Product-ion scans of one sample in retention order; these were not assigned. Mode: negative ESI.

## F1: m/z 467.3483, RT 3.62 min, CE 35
| m/z | rel. int. |
|---|---|
| 52.9916 | 584 |
| 88.9285 | 667 |
| 144.8160 | 705 |
| 306.9983 | 793 |
| 401.9423 | 999 |

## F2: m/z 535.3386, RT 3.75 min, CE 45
| m/z | rel. int. |
|---|---|
| 63.9183 | 999 |
| 66.9102 | 805 |
| 69.9645 | 794 |
| 101.1247 | 992 |

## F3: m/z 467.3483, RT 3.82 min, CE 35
| m/z | rel. int. |
|---|---|
| 160.0645 | 887 |
| 214.0183 | 867 |
| 290.7108 | 999 |
| 434.9829 | 949 |

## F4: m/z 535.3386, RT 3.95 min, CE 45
| m/z | rel. int. |
|---|---|
| 60.0976 | 235 |
| 62.1357 | 243 |
| 87.0746 | 260 |
| 91.4833 | 999 |
| 102.1237 | 255 |
| 103.2167 | 308 |
| 134.8232 | 271 |
| 139.7809 | 266 |
| 208.7221 | 301 |

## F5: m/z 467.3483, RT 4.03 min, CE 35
| m/z | rel. int. |
|---|---|
| 52.1357 | 373 |
| 65.4104 | 379 |
| 67.9512 | 375 |
| 91.4825 | 999 |
| 96.6126 | 419 |
| 99.1902 | 484 |
| 287.3009 | 426 |

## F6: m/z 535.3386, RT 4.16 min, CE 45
| m/z | rel. int. |
|---|---|
| 90.0007 | 901 |
| 138.8672 | 976 |
| 147.8315 | 990 |
| 190.1070 | 999 |
| 340.2155 | 930 |
| 406.4750 | 962 |

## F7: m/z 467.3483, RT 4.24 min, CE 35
| m/z | rel. int. |
|---|---|
| 52.9928 | 318 |
| 63.6940 | 499 |
| 65.7700 | 430 |
| 86.2123 | 520 |
| 91.4830 | 999 |
| 113.3385 | 463 |
| 121.7222 | 498 |
| 137.7117 | 438 |

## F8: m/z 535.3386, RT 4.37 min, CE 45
| m/z | rel. int. |
|---|---|
| 62.0554 | 676 |
| 97.1060 | 679 |
| 427.2625 | 969 |
| 495.7519 | 763 |
| 513.9691 | 999 |

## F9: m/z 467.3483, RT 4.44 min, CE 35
| m/z | rel. int. |
|---|---|
| 51.4749 | 332 |
| 54.6954 | 292 |
| 82.3301 | 440 |
| 89.7728 | 331 |
| 91.4827 | 999 |
| 154.2415 | 365 |
| 199.4008 | 390 |
| 381.9395 | 395 |

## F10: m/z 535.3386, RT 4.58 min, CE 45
| m/z | rel. int. |
|---|---|
| 65.4064 | 187 |
| 91.4861 | 999 |
| 94.8044 | 259 |
| 169.5815 | 216 |
| 170.5405 | 228 |
| 335.1647 | 258 |
| 339.6277 | 255 |
| 393.3187 | 231 |

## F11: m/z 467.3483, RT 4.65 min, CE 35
| m/z | rel. int. |
|---|---|
| 73.9160 | 719 |
| 144.1541 | 862 |
| 233.9715 | 999 |
| 458.3911 | 978 |

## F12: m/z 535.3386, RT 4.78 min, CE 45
| m/z | rel. int. |
|---|---|
| 105.0158 | 793 |
| 113.9376 | 783 |
| 115.0548 | 933 |
| 146.1208 | 999 |
| 195.9736 | 875 |
| 248.2294 | 886 |
| 471.0332 | 836 |

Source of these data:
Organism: Homo sapiens
Instrument: Thermo LTQ XL
Study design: Lipidomic profiling of lung tissue from non-small cell lung cancer patients (adenocarcinoma and squamous cell carcinoma) to find discriminant lipids. Tumor tissue was compared with paired adjacent and distant normal tissue, with discovery and validation sets.
Sample: material: lung tissue; chromatography: Reversed phase; ACQUITY UPLC BEH C18 (50 x 2.1mm,1.7um)
Data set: Tissue Lipidomic Profiling for Detection of Non-Small Cell Lung Cancer
